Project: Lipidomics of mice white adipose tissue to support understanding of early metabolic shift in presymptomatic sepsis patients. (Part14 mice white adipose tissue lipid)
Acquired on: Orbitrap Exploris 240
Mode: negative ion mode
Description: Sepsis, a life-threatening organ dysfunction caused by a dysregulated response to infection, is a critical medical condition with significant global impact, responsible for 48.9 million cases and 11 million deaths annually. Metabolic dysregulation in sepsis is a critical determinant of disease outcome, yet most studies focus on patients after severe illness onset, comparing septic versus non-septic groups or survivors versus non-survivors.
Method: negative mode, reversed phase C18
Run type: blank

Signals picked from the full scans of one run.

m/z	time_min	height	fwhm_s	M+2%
508.817	6.64	2.3e4	11	-
619.787	6.65	4.9e4	68	-
223.899	6.65	3.6e4	18	-
362.941	6.65	2.5e4	13	-
608.271	6.66	3.9e4	7	-
309.174	6.66	3.1e4	31	-
221.851	6.66	2.3e4	15	-
578.236	6.67	4.2e4	8	-
367.907	6.67	3.6e4	8	-
309.895	6.67	3.0e4	13	-
492.830	6.67	2.8e4	9	-
546.185	6.68	2.4e4	8	-
644.851	6.70	3.5e4	59	-
328.880	6.70	2.7e4	17	-
236.759	6.72	2.5e4	5	-
573.789	6.73	3.5e4	62	-
272.959	6.73	2.2e4	4	-
491.830	6.73	2.2e4	12	-
564.829	6.74	3.0e4	13	-
393.172	6.74	2.6e4	22	-
313.856	6.74	2.5e4	9	-
436.877	6.74	2.2e4	7	-
229.881	6.74	2.2e4	4	-
457.879	6.75	2.9e4	18	-
426.104	6.75	2.3e4	5	-
257.768	6.75	2.2e4	10	-
366.906	6.75	2.2e4	7	-
233.155	6.76	2.2e4	13	-
329.085	6.76	2.2e4	7	-
768.792	6.77	3.3e4	68	-
576.801	6.77	2.8e4	41	-
395.908	6.78	3.0e4	23	-
298.156	6.78	2.9e4	11	-
462.879	6.78	2.6e4	13	-
448.100	6.78	2.5e4	17	-
254.917	6.79	2.4e4	5	-
686.773	6.81	3.1e4	14	-
305.900	6.82	3.1e4	4	-
619.224	6.82	2.6e4	17	-
304.870	6.82	2.5e4	11	-
202.940	6.82	2.4e4	17	-
445.109	6.82	2.3e4	6	-
203.060	6.83	2.5e4	18	-
227.925	6.83	2.2e4	7	-
379.936	6.84	2.6e4	15	-
712.773	6.84	2.5e4	9	-
254.924	6.84	2.4e4	39	-
627.255	6.84	2.3e4	10	-
588.820	6.85	3.7e4	23	-
488.828	6.86	4.8e4	66	-
346.881	6.86	3.2e4	26	-
628.806	6.86	2.6e4	18	-
227.931	6.86	2.5e4	13	-
437.848	6.86	2.5e4	4	-
331.979	6.86	2.5e4	46	-
608.331	6.86	2.3e4	11	-
246.965	6.87	2.5e4	28	-
628.250	6.87	2.4e4	17	-
492.899	6.88	3.2e4	36	-
227.796	6.90	2.8e4	7	-
293.884	6.90	2.8e4	27	-
256.822	6.90	2.2e4	4	-
262.857	6.92	2.9e4	19	-
236.759	6.93	3.2e4	11	-
210.884	6.93	2.5e4	37	-
308.936	6.93	2.4e4	19	-
389.891	6.94	2.5e4	39	-
258.952	6.94	2.3e4	4	-
385.892	6.95	2.2e4	11	-
774.809	6.97	2.9e4	21	-
479.799	6.97	2.4e4	5	-
520.832	6.98	3.6e4	7	-
213.870	6.98	3.2e4	5	-
641.776	6.98	2.8e4	10	-
648.788	6.98	2.6e4	7	-
277.821	6.98	2.6e4	31	-
507.802	6.98	2.5e4	7	-
361.889	6.99	2.9e4	32	-
248.849	6.99	2.4e4	14	-
204.980	6.99	2.2e4	7	-
452.844	7.00	3.4e4	15	-
397.889	7.00	2.9e4	12	-
362.941	7.00	2.7e4	56	-
280.905	7.00	2.6e4	5	-
544.184	7.00	2.5e4	23	-
454.134	7.00	2.2e4	15	-
316.948	7.02	3.1e4	21	-
772.608	7.03	3.3e4	7	-
395.909	7.03	2.6e4	41	-
213.873	7.03	2.2e4	7	-
781.631	7.04	3.9e4	7	-
443.831	7.04	2.9e4	22	-
980.582	7.04	2.7e4	9	-
566.774	7.04	2.6e4	11	-
912.594	7.05	4.5e4	9	-
439.888	7.05	3.1e4	47	-
492.830	7.05	2.9e4	5	-
309.870	7.05	2.6e4	8	-
272.959	7.05	2.4e4	24	-
201.822	7.05	2.2e4	35	-
359.871	7.06	3.6e4	28	-
928.566	7.06	3.2e4	3	-
354.913	7.06	3.1e4	3	-
541.839	7.06	3.0e4	26	-
927.560	7.06	2.9e4	5	-
313.856	7.06	2.8e4	17	-
918.612	7.07	3.3e4	10	-
446.846	7.08	3.7e4	15	-
560.818	7.08	2.6e4	36	-
308.935	7.08	2.2e4	7	-
241.883	7.09	2.8e4	24	-
506.133	7.09	2.4e4	13	-
687.774	7.10	4.0e4	67	-
327.921	7.10	3.1e4	27	-
644.787	7.10	2.6e4	5	-
346.881	7.12	3.6e4	55	-
569.846	7.12	3.1e4	9	-
565.282	7.12	2.8e4	34	-
299.919	7.12	2.6e4	8	-
301.863	7.13	4.1e4	21	-
206.943	7.13	2.2e4	12	-
608.331	7.14	2.2e4	8	-
278.828	7.15	3.2e4	51	-
457.879	7.16	2.6e4	18	-
309.174	7.16	2.3e4	11	-
291.200	7.17	2.6e4	23	-
448.099	7.18	2.4e4	11	-
896.089	7.19	3.1e4	5	-
575.792	7.19	2.5e4	5	-
869.043	7.20	3.5e4	6	-
866.043	7.20	3.3e4	9	-
242.852	7.21	3.9e4	9	-
774.808	7.21	3.5e4	9	-
867.045	7.22	3.3e4	6	-
208.936	7.22	2.3e4	12	-
868.041	7.24	4.5e4	7	-
437.814	7.24	2.5e4	6	-
379.936	7.25	3.0e4	28	-
462.880	7.26	2.4e4	3	-
212.882	7.26	2.4e4	10	-
248.850	7.26	2.4e4	11	-
622.856	7.27	3.0e4	29	-
492.831	7.27	2.4e4	9	-
299.919	7.27	2.3e4	7	-
405.864	7.27	2.2e4	19	-
298.156	7.28	2.8e4	15	-
293.884	7.29	2.4e4	15	-
202.940	7.30	2.4e4	22	-
452.845	7.30	2.3e4	20	-
619.224	7.30	2.2e4	7	-
381.859	7.31	3.1e4	23	-
221.851	7.31	2.6e4	32	-
631.818	7.31	2.6e4	41	-
576.175	7.31	2.4e4	5	-
259.897	7.31	2.4e4	9	-
385.892	7.31	2.2e4	6	-
241.883	7.32	2.6e4	13	-
312.739	7.32	2.4e4	5	-
234.912	7.33	2.5e4	17	-
417.078	7.33	2.3e4	7	-
323.900	7.35	3.6e4	91	-
748.744	7.35	3.3e4	16	-
634.761	7.35	2.7e4	27	-
443.831	7.35	2.7e4	8	-
212.929	7.35	2.3e4	19	-
238.858	7.35	2.3e4	17	-
225.798	7.36	4.9e4	19	-
227.796	7.36	3.7e4	5	-
262.857	7.36	3.4e4	28	-
314.736	7.36	2.7e4	6	-
507.802	7.36	2.4e4	6	-
324.882	7.37	3.1e4	45	-
634.820	7.37	2.4e4	9	-
233.931	7.37	2.2e4	17	-
279.857	7.38	3.1e4	76	-
246.965	7.38	2.5e4	15	-
280.825	7.39	2.7e4	29	-
238.932	7.39	2.3e4	7	-
491.830	7.39	2.2e4	4	-
203.060	7.40	2.8e4	9	-
354.913	7.40	2.2e4	21	-
450.845	7.42	3.1e4	21	-
619.223	7.42	2.5e4	4	-
622.857	7.43	2.8e4	9	-
566.835	7.45	4.2e4	15	-
625.803	7.45	3.8e4	20	-
660.825	7.45	2.9e4	34	-
308.935	7.45	2.2e4	11	-
603.810	7.46	2.5e4	28	-
306.909	7.46	2.3e4	5	-
299.919	7.46	2.3e4	7	-
343.910	7.47	4.1e4	42	-
238.858	7.47	2.2e4	10	-
247.840	7.48	2.6e4	6	-
432.857	7.48	2.5e4	11	-
628.806	7.49	2.8e4	47	-
644.789	7.49	2.6e4	25	-
452.845	7.49	2.4e4	5	-
329.085	7.49	2.3e4	14	-
320.876	7.49	2.2e4	5	-
291.200	7.50	3.0e4	19	-
492.898	7.50	2.3e4	19	-
680.757	7.50	2.3e4	24	-
457.879	7.51	3.2e4	17	-
686.773	7.51	2.9e4	22	-
565.282	7.51	2.4e4	8	-
255.770	7.52	5.1e4	74	-
514.893	7.52	3.6e4	16	-
208.936	7.52	2.4e4	12	-
491.829	7.52	2.3e4	6	-
443.831	7.52	2.3e4	5	-
500.141	7.53	2.4e4	19	-
359.871	7.55	3.5e4	25	-
656.807	7.55	2.3e4	5	-
212.911	7.56	4.8e4	3	-
544.184	7.56	2.2e4	3	-
241.882	7.58	2.8e4	3	-
277.821	7.58	2.6e4	8	-
564.829	7.58	2.4e4	6	-
914.029	7.59	5.4e4	15	-
230.766	7.59	5.3e4	33	-
904.000	7.59	2.6e4	8	-
912.030	7.60	4.6e4	17	-
903.135	7.60	3.5e4	13	-
331.979	7.60	2.2e4	13	-
922.060	7.61	3.5e4	4	-
281.854	7.61	3.3e4	5	-
272.959	7.61	3.0e4	24	-
306.919	7.61	2.5e4	22	-
381.859	7.62	2.6e4	19	-
693.791	7.62	2.3e4	28	-
498.848	7.63	4.0e4	7	-
520.832	7.63	3.0e4	13	-
210.884	7.63	2.8e4	64	-
233.931	7.63	2.8e4	21	-
316.948	7.66	2.8e4	39	-
621.788	7.66	2.6e4	5	-
492.831	7.66	2.3e4	19	-
278.908	7.67	4.1e4	32	-
257.768	7.67	3.2e4	42	-
622.857	7.67	2.9e4	5	-
248.887	7.67	2.2e4	11	-
915.029	7.68	3.4e4	13	-
246.965	7.68	2.5e4	6	-
573.789	7.69	3.5e4	61	-
361.889	7.69	3.5e4	9	-
305.927	7.69	3.2e4	93	-
324.882	7.69	2.8e4	10	-
229.881	7.69	2.4e4	20	-
748.742	7.69	2.2e4	5	-
916.027	7.71	2.6e4	7	-
243.947	7.71	2.3e4	8	-
306.909	7.71	2.2e4	9	-
212.911	7.72	3.9e4	9	-
469.781	7.72	3.2e4	7	-
513.169	7.72	2.5e4	23	-
308.936	7.72	2.3e4	26	-
258.916	7.73	3.7e4	27	-
462.879	7.73	2.3e4	17	-
379.156	7.74	2.4e4	4	-
312.856	7.76	3.2e4	21	-
306.859	7.76	2.2e4	5	-
277.821	7.78	2.4e4	18	-
212.929	7.78	2.3e4	6	-
656.807	7.78	2.2e4	11	-
329.085	7.79	3.0e4	12	-
506.132	7.79	2.5e4	5	-
320.876	7.79	2.3e4	3	-
328.881	7.81	2.4e4	17	-
313.856	7.81	2.4e4	21	-
423.843	7.81	2.2e4	11	-
566.835	7.82	2.3e4	21	-
395.908	7.83	3.1e4	21	-
454.134	7.83	3.0e4	5	-
716.777	7.83	2.3e4	9	-
247.840	7.84	2.9e4	12	-
379.935	7.86	3.0e4	33	-
576.801	7.86	2.6e4	13	-
411.881	7.86	2.4e4	8	-
247.983	7.86	2.3e4	14	-
306.919	7.87	2.8e4	8	-
520.832	7.87	2.5e4	9	-
399.927	7.87	2.2e4	3	-
641.776	7.88	3.0e4	5	-
208.936	7.88	2.3e4	5	-
603.810	7.89	2.5e4	7	-
331.979	7.89	2.4e4	14	-
588.820	7.90	3.7e4	160	-
774.808	7.90	2.7e4	23	-
246.853	7.90	2.4e4	4	-
417.078	7.91	2.3e4	8	-
356.924	7.93	5.0e4	8	-
551.800	7.93	3.0e4	60	-
437.814	7.95	2.3e4	3	-
680.757	7.96	3.4e4	12	-
592.778	7.96	2.4e4	5	-
513.169	7.97	2.4e4	5	-
686.773	7.97	2.4e4	15	-
262.857	7.97	2.3e4	19	-
203.060	7.97	2.2e4	10	-
625.804	7.98	4.0e4	19	-
635.759	7.98	3.3e4	18	-
272.959	7.98	3.2e4	54	-
560.819	7.98	3.0e4	50	-
251.787	7.98	2.3e4	8	-
458.861	8.00	3.3e4	86	-
722.794	8.01	3.7e4	13	-
541.840	8.01	3.3e4	24	-
324.881	8.01	2.2e4	5	-
328.880	8.01	2.2e4	7	-
362.941	8.02	3.1e4	12	-
565.282	8.02	2.7e4	9	-
236.759	8.03	4.0e4	60	-
592.837	8.04	4.8e4	11	-
953.234	8.04	3.8e4	7	-
446.846	8.04	3.6e4	19	-
452.845	8.04	2.8e4	25	-
304.940	8.04	2.8e4	15	-
569.846	8.06	2.2e4	5	-
514.833	8.06	2.2e4	11	-
576.802	8.07	3.8e4	14	-
492.898	8.07	3.3e4	34	-
343.894	8.07	2.6e4	6	-
768.791	8.08	2.9e4	27	-
222.985	8.09	4.2e4	11	-
1068.069	8.09	3.9e4	6	-
439.888	8.09	3.1e4	46	-
660.825	8.09	3.1e4	22	-
381.859	8.09	3.1e4	8	-
291.200	8.09	2.7e4	11	-
1070.068	8.09	2.7e4	7	-
541.839	8.09	2.2e4	5	-
1051.153	8.11	3.5e4	5	-
1050.153	8.11	3.2e4	6	-
954.234	8.11	3.1e4	5	-
634.760	8.11	2.8e4	9	-
353.200	8.11	2.4e4	6	-
298.156	8.11	2.3e4	14	-
1036.089	8.12	4.3e4	9	-
201.822	8.12	2.6e4	7	-
314.736	8.12	2.3e4	7	-
222.842	8.13	4.9e4	31	-
290.934	8.13	4.4e4	34	-
622.857	8.14	2.8e4	3	-
492.830	8.14	2.5e4	6	-
361.970	8.15	2.5e4	4	-
454.134	8.17	3.3e4	16	-
354.913	8.18	3.8e4	6	-
247.840	8.18	2.6e4	19	-
1057.519	8.19	4.9e4	10	-
513.169	8.19	4.1e4	14	-
1001.565	8.19	4.0e4	7	-
985.523	8.19	3.5e4	7	-
299.919	8.19	3.1e4	10	-
619.223	8.19	2.9e4	32	-
628.805	8.19	2.5e4	5	-
359.871	8.19	2.4e4	5	-
240.871	8.19	2.2e4	7	-
917.539	8.20	4.3e4	7	-
1002.579	8.20	4.1e4	7	-
506.132	8.20	2.5e4	21	-
855.562	8.21	5.0e4	11	-
1011.522	8.21	3.9e4	7	-
246.965	8.21	3.5e4	9	-
457.879	8.21	3.4e4	41	-
293.884	8.21	3.0e4	19	-
857.561	8.21	2.7e4	3	-
202.940	8.21	2.7e4	40	-
342.824	8.21	2.7e4	15	-
214.783	8.21	2.4e4	10	-
1125.506	8.22	4.5e4	9	-
274.960	8.22	4.4e4	10	-
923.550	8.22	4.2e4	5	-
466.161	8.22	3.9e4	5	-
1056.517	8.22	3.2e4	7	-
1079.510	8.22	3.1e4	7	-
768.791	8.22	3.0e4	5	-
241.882	8.22	3.0e4	49	-
949.552	8.22	3.0e4	5	-
238.858	8.22	2.7e4	54	-
221.851	8.22	2.3e4	56	-
608.193	8.23	5.0e4	20	-
988.529	8.23	4.8e4	7	-
1003.584	8.23	3.3e4	10	-
277.821	8.23	3.1e4	5	-
458.128	8.23	2.9e4	4	-
248.849	8.23	2.8e4	32	-
628.250	8.23	2.8e4	7	-
634.760	8.23	2.6e4	20	-
393.171	8.23	2.6e4	28	-
918.539	8.23	2.4e4	5	-
300.003	8.23	2.2e4	9	-
514.164	8.24	5.2e4	14	-
346.881	8.24	4.2e4	13	-
210.884	8.24	3.4e4	13	-
305.899	8.24	3.3e4	16	-
627.254	8.24	2.9e4	18	-
491.829	8.24	2.8e4	9	-
229.882	8.24	2.8e4	20	-
211.949	8.24	2.6e4	51	-
